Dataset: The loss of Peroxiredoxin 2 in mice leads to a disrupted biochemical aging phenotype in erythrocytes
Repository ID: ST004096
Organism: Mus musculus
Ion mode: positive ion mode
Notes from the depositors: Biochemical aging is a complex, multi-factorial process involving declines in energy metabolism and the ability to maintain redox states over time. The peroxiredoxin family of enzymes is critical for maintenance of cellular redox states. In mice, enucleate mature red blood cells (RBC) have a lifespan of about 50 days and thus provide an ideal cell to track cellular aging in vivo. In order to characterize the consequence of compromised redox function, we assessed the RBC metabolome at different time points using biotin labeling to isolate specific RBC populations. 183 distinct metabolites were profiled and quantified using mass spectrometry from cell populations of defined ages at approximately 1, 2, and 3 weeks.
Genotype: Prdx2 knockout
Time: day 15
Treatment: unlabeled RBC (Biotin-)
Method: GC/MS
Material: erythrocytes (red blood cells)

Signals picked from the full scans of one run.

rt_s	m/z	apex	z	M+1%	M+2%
189	93.0	2.8e5	-	-	-
189	79.0	2.7e5	-	-	-
189	51.1	1.9e5	-	-	-
189	67.0	1.8e5	-	-	-
189	95.0	1.7e5	-	-	-
189	186.8	1.4e5	-	-	-
189	98.1	1.3e5	-	-	-
189	144.2	1.1e5	-	-	-
189	106.9	9.7e4	-	-	-
189	130.1	9.3e4	-	-	-
189	180.1	9.2e4	-	-	-
189	118.2	9.1e4	-	-	-
189	53.0	9.0e4	-	-	-
189	138.0	8.9e4	-	-	-
189	82.9	8.6e4	-	-	-
189	123.0	8.2e4	-	-	-
189	124.5	6.2e4	-	-	-
189	129.3	6.2e4	-	-	-
190	132.8	1.2e5	-	-	-
191	115.2	1.5e5	-	-	-
191	282.2	9.5e4	-	-	-
191	54.7	8.3e4	-	-	-
191	99.1	6.7e4	-	-	-
192	144.3	6.4e4	-	-	-
192	66.7	6.1e4	-	-	-
192	209.2	1.2e5	-	-	-
193	130.7	7.3e4	-	-	-
193	150.1	6.7e4	-	-	-
193	170.3	1.1e5	-	-	-
193	267.2	7.9e4	-	-	-
193	122.0	6.4e4	-	-	-
194	176.1	6.8e4	-	-	-
194	96.0	1.2e5	-	-	-
194	84.5	7.3e4	-	-	-
194	70.8	1.1e5	-	-	-
194	145.9	7.9e4	-	-	-
194	135.1	7.1e4	-	-	-
194	119.7	1.3e5	-	-	-
195	280.6	1.1e5	-	-	-
195	205.6	6.8e4	-	-	-
195	151.1	6.1e4	-	-	-
196	117.1	1.7e5	-	-	-
196	82.9	6.5e4	-	-	-
196	257.2	7.4e4	-	-	-
196	68.3	1.1e5	-	-	-
196	115.1	9.8e4	-	-	-
196	128.0	8.2e4	-	-	-
196	114.1	7.9e4	-	-	-
196	54.1	7.6e4	-	-	-
197	88.0	9.6e4	-	-	-
197	159.2	6.4e4	-	-	-
197	221.2	6.2e4	-	-	-
197	61.1	6.1e4	-	-	-
197	116.0	1.3e5	-	-	-
197	187.3	1.2e5	-	-	-
197	132.8	1.1e5	-	-	-
197	119.1	6.8e4	-	-	-
197	196.3	6.3e4	-	-	-
197	204.2	1.3e5	-	-	-
197	146.3	1.1e5	-	-	-
197	99.1	8.2e4	-	-	-
197	92.7	6.8e4	-	-	-
200	280.6	1.1e5	-	-	-
200	265.1	6.4e4	-	-	-
200	99.0	2.4e5	-	-	-
200	206.4	1.7e5	-	-	-
200	104.1	9.1e4	-	-	-
200	50.4	6.5e4	-	-	-
201	186.8	7.1e4	-	-	-
201	65.6	3.0e5	-	-	-
201	130.2	1.7e5	-	-	-
201	202.4	1.5e5	-	-	-
201	113.1	2.2e5	-	-	-
201	133.1	2.1e5	-	-	-
201	187.4	1.8e5	-	-	-
201	52.2	1.8e5	-	-	-
201	205.2	1.7e5	-	-	-
201	132.1	1.6e5	-	-	-
201	115.1	1.5e5	-	-	-
201	85.7	1.3e5	-	-	-
201	170.2	1.1e5	-	-	-
201	117.2	1.7e5	-	-	-
201	51.1	7.9e4	-	-	-
201	83.7	7.8e4	-	-	-
202	169.4	9.0e4	-	-	-
202	85.3	2.1e5	-	-	-
203	156.9	2.8e5	-	-	-
203	114.1	1.1e5	-	-	-
203	67.0	1.1e5	-	-	-
203	114.3	1.9e5	-	-	-
203	128.1	1.6e5	-	-	-
203	84.2	1.6e5	-	-	-
203	53.1	1.1e5	-	-	-
203	65.6	1.0e5	-	-	-
203	88.1	8.7e4	-	-	-
203	97.9	7.8e4	-	-	-
203	237.2	7.1e4	-	-	-
204	99.1	1.5e5	-	-	-
204	141.1	1.3e5	-	-	-
204	132.1	1.3e5	-	-	-
204	98.1	1.1e5	-	-	-
204	89.0	7.9e4	-	-	-
204	125.9	7.5e4	-	-	-
204	139.5	6.2e4	-	-	-
204	242.3	6.4e4	-	-	-
204	187.0	7.4e4	-	-	-
204	267.1	1.5e5	1	25	-
205	187.6	1.9e5	-	-	-
205	128.2	9.0e4	-	-	-
205	156.1	6.5e4	-	-	-
206	129.0	2.8e5	-	-	-
206	98.2	1.1e5	-	-	-
206	148.7	7.0e4	-	-	-
208	149.1	9.6e4	1	18	-
208	80.3	1.1e5	-	-	-
208	142.3	7.2e4	-	-	-
209	128.8	2.5e5	-	-	-
209	132.1	2.3e5	-	-	-
209	103.1	2.2e5	-	-	-
209	158.4	2.0e5	-	-	-
209	118.2	1.9e5	-	-	-
209	157.8	1.9e5	-	-	-
209	79.1	1.7e5	-	-	-
209	170.8	1.6e5	-	-	-
209	128.0	1.0e5	-	-	-
209	187.1	9.0e4	-	-	-
209	205.7	7.8e4	-	-	-
209	93.1	7.7e4	-	-	-
209	96.9	7.4e4	-	-	-
209	80.9	7.3e4	-	-	-
209	115.1	2.8e5	-	-	-
209	169.7	1.7e5	-	-	-
209	119.2	1.3e5	-	-	-
209	83.1	6.8e4	-	-	-
209	237.1	1.4e5	-	-	-
210	68.2	2.4e5	-	-	-
210	51.1	7.5e4	-	-	-
210	265.1	6.5e4	-	-	-
210	111.4	1.4e5	-	-	-
210	52.1	9.5e4	-	-	-
210	50.5	7.5e4	-	-	-
210	66.1	6.8e4	-	-	-
211	206.3	8.8e4	-	-	-
211	151.2	2.3e5	-	-	-
211	161.8	1.5e5	-	-	-
211	150.7	1.9e5	-	-	-
212	186.1	1.9e5	-	-	-
212	79.0	1.2e5	-	-	-
212	63.0	1.1e5	-	-	-
212	155.2	2.7e5	-	-	-
212	127.4	1.4e5	-	-	-
212	139.3	1.0e5	-	-	-
212	167.5	6.9e4	-	-	-
212	88.2	1.5e5	-	-	-
212	65.5	1.3e5	-	-	-
212	133.2	1.2e5	-	-	-
212	96.9	1.1e5	-	-	-
212	125.9	6.6e4	-	-	-
212	111.4	6.3e4	-	-	-
213	53.1	2.3e5	-	-	-
213	97.3	1.6e5	-	-	-
213	82.1	1.5e5	-	-	-
213	67.3	1.3e5	-	-	-
213	67.0	1.3e5	-	-	-
213	83.0	1.2e5	-	-	-
213	81.3	7.3e4	-	-	-
213	206.0	6.8e4	-	-	-
213	187.3	8.6e4	-	-	-
214	280.7	1.4e5	-	-	-
214	283.3	7.8e4	-	-	-
214	91.1	7.5e4	-	-	-
214	249.0	6.1e4	-	-	-
215	120.7	7.1e4	-	-	-
215	96.1	1.0e5	-	-	-
216	187.6	1.2e5	-	-	-
217	221.0	6.5e4	-	-	-
217	105.0	2.6e5	1	11	-
217	79.1	6.9e4	-	-	-
217	91.2	6.7e4	-	-	-
217	89.0	6.3e4	-	-	-
218	78.1	9.9e4	-	-	-
218	129.1	8.6e4	-	-	-
218	145.2	1.2e5	-	-	-
218	115.0	8.8e4	-	-	-
218	63.0	7.4e4	-	-	-
219	105.0	1.3e5	-	-	-
219	96.6	6.6e4	-	-	-
219	54.2	6.6e4	-	-	-
219	52.2	6.4e4	-	-	-
219	86.1	2.8e5	-	-	-
219	57.0	1.6e5	-	-	-
219	85.2	9.4e4	-	-	-
219	205.3	8.4e4	-	-	-
219	54.0	7.2e4	-	-	-
219	70.1	2.6e5	-	-	-
219	57.2	1.8e5	-	-	-
219	115.2	1.3e5	-	-	-
219	98.2	9.5e4	-	-	-
219	66.1	8.7e4	-	-	-
219	156.1	8.6e4	-	-	-
219	56.1	2.7e5	-	-	-
219	100.1	2.1e5	-	-	-
219	173.2	1.6e5	-	-	-
219	102.1	1.3e5	-	-	-
219	101.2	1.3e5	-	-	-
219	172.3	1.2e5	-	-	-
219	157.2	1.2e5	-	-	-
219	97.8	9.8e4	-	-	-
219	128.1	7.7e4	-	-	-
220	146.5	1.3e5	-	-	-
220	127.7	9.0e4	-	-	-
221	186.8	7.2e4	-	-	-
221	177.0	2.2e5	1	17	-
221	194.1	1.9e5	-	-	-
221	105.2	1.8e5	1	12	8
221	264.2	1.4e5	-	-	-
221	190.2	1.3e5	-	-	-
221	268.1	1.0e5	1	30	-
221	195.1	9.1e4	-	-	-
221	104.0	7.4e4	-	-	-
221	165.3	7.1e4	-	-	-
221	125.1	1.9e5	-	-	-
221	252.1	1.9e5	1	27	-
221	133.9	1.7e5	-	-	-
221	189.2	1.6e5	-	-	-
221	179.1	1.4e5	1	17	-
221	163.1	1.4e5	1	19	-
221	248.2	1.2e5	-	-	-
221	236.1	1.2e5	1	20	-
221	103.0	1.1e5	-	-	-
221	203.1	1.0e5	-	-	-
221	276.8	8.2e4	-	-	-
221	235.0	7.2e4	-	-	-
221	204.1	6.2e4	-	-	-
221	118.0	9.3e4	-	-	-
221	162.5	8.3e4	-	-	-
221	119.1	8.3e4	-	-	-
222	170.1	1.2e5	1	16	-
222	148.1	1.7e5	-	-	-
222	189.0	2.6e5	-	-	-
222	175.2	2.6e5	-	-	-
222	219.5	2.1e5	-	-	-
222	95.1	1.6e5	-	-	-
222	174.6	1.4e5	-	-	-
222	117.0	1.2e5	-	-	-
222	83.2	1.1e5	-	-	-
222	173.7	7.8e4	-	-	-
222	218.4	6.9e4	-	-	-
222	206.3	2.1e5	-	-	-
222	131.1	1.8e5	-	-	-
223	149.1	1.0e5	1	19	-
223	100.3	9.2e4	-	-	-
223	50.7	6.9e4	-	-	-
223	69.1	1.4e5	-	-	-
223	93.1	8.0e4	-	-	-
223	257.2	6.4e4	-	-	-
224	143.1	7.6e4	-	-	-
225	187.7	1.5e5	-	-	-
225	190.3	7.3e4	-	-	-
225	119.5	7.9e4	-	-	-
226	190.5	9.4e4	-	-	-
226	103.0	9.2e4	-	-	-
226	63.1	6.7e4	-	-	-
226	105.2	1.3e5	-	-	-
226	57.2	8.3e4	-	-	-
226	77.9	8.1e4	-	-	-
227	130.6	6.7e4	-	-	-
227	169.9	9.6e4	-	-	-
227	249.1	7.3e4	-	-	-
227	280.3	9.4e4	-	-	-
227	66.1	8.4e4	-	-	-
227	50.4	7.8e4	-	-	-
227	148.9	6.8e4	-	-	-
228	205.3	6.4e4	-	-	-
229	190.1	7.0e4	-	-	-
229	116.1	1.5e5	-	-	-
229	265.2	8.5e4	-	-	-
229	158.0	7.2e4	-	-	-
229	242.2	7.0e4	-	-	-
229	51.2	6.2e4	-	-	-
230	66.0	7.5e4	-	-	-
230	146.1	9.0e4	-	-	-
230	117.1	8.4e4	-	-	-
231	191.1	1.6e5	-	-	-
231	170.0	1.3e5	-	-	-
231	142.0	1.1e5	-	-	-
231	101.0	6.4e4	-	-	-
231	156.1	7.6e4	-	-	-
232	89.1	2.0e5	-	-	-
232	78.0	2.0e5	-	-	-
232	169.0	1.8e5	-	-	-
232	126.1	2.5e5	-	-	-
232	70.0	2.3e5	-	-	-
232	85.1	2.2e5	-	-	-
232	183.4	1.9e5	-	-	-
232	114.2	1.7e5	-	-	-
232	84.1	1.3e5	-	-	-
232	193.1	1.3e5	-	-	-
232	55.1	1.2e5	-	-	-
232	206.3	1.2e5	-	-	-
232	198.1	1.1e5	-	-	-
232	189.1	7.7e4	-	-	-
232	83.3	7.2e4	-	-	-
232	131.4	6.9e4	-	-	-
232	188.2	2.3e5	-	-	-
232	71.1	2.0e5	-	-	-
232	99.2	6.3e4	-	-	-
232	95.8	6.2e4	-	-	-
232	63.1	6.1e4	-	-	-
234	120.1	2.9e5	-	-	-
234	105.0	2.6e5	-	-	-
234	283.1	9.8e4	-	-	-
234	119.0	9.7e4	-	-	-
234	103.2	9.5e4	-	-	-
234	267.0	9.2e4	-	-	-
234	56.2	1.4e5	-	-	-
234	66.2	7.3e4	-	-	-
234	85.4	6.5e4	-	-	-
235	170.3	7.2e4	-	-	-
235	68.3	6.7e4	-	-	-
236	206.6	1.6e5	-	-	-
236	146.5	1.5e5	-	-	-
237	172.1	6.6e4	-	-	-
237	157.1	2.4e5	1	14	11
237	129.1	2.2e5	-	-	-
237	128.5	1.0e5	-	-	-
237	143.2	7.0e4	-	-	-
237	205.2	6.1e4	-	-	-
237	83.1	3.0e5	-	-	-
237	55.1	1.8e5	-	-	-
237	280.8	1.1e5	-	-	-
237	81.6	9.5e4	-	-	-
237	119.2	9.3e4	-	-	-
237	82.2	2.5e5	-	-	-
237	67.1	1.5e5	-	-	-
238	206.5	1.7e5	-	-	-
238	57.1	8.6e4	-	-	-
238	84.1	1.4e5	-	-	-
238	89.1	1.2e5	-	-	-
238	190.7	7.3e4	-	-	-
238	170.3	7.1e4	-	-	-
238	221.3	7.8e4	-	-	-
238	145.2	6.5e4	-	-	-
238	146.1	1.0e5	-	-	-
239	206.0	7.3e4	-	-	-
239	131.0	9.2e4	-	-	-
240	267.0	1.1e5	-	-	-
240	189.1	8.7e4	-	-	-
241	280.7	1.2e5	-	-	-
242	188.4	1.6e5	-	-	-
242	120.0	1.5e5	1	13	-
242	206.2	1.3e5	-	-	-
242	146.0	8.8e4	-	-	-
243	247.9	1.6e5	-	-	-
243	249.0	6.8e4	-	-	-
244	69.0	1.6e5	-	-	-
244	220.0	8.1e4	-	-	-
244	102.8	7.6e4	-	-	-
244	122.1	6.7e4	-	-	-
244	71.0	3.0e5	-	-	-
244	132.2	3.0e5	-	-	-
244	76.1	2.5e5	-	-	-
244	191.2	2.3e5	-	-	-
244	178.1	2.0e5	1	17	6
244	265.1	1.9e5	-	-	-
244	135.0	1.7e5	-	-	-
244	316.0	1.6e5	1	28	-
244	189.1	1.5e5	-	-	-
244	121.0	1.2e5	-	-	-
244	209.1	1.2e5	-	-	-
244	268.2	1.2e5	-	-	-
244	116.1	1.2e5	-	-	-
244	118.9	1.1e5	-	-	-
244	250.2	1.1e5	-	-	-
244	159.1	1.1e5	-	-	-
244	134.2	9.9e4	-	-	-
244	57.0	9.9e4	-	-	-
244	196.1	9.7e4	-	-	-
244	167.5	8.8e4	-	-	-
244	160.2	8.6e4	-	-	-
244	84.1	8.6e4	-	-	-
244	259.9	8.3e4	-	-	-
244	137.1	8.3e4	-	-	-
244	130.0	7.5e4	-	-	-
244	177.0	6.9e4	-	-	-
244	99.1	6.9e4	-	-	-
244	189.9	6.1e4	-	-	-
244	224.1	2.6e5	1	24	-
244	58.1	2.2e5	-	-	-
244	115.0	1.9e5	-	-	-
244	70.0	1.8e5	-	-	-
244	86.1	1.5e5	-	-	-
244	144.0	1.4e5	-	-	-
244	61.0	1.1e5	-	-	-
244	205.0	1.1e5	-	-	-
244	103.0	1.0e5	-	-	-
244	118.0	9.1e4	-	-	-
244	143.2	8.6e4	-	-	-
244	190.4	8.5e4	-	-	-
244	157.2	7.7e4	-	-	-
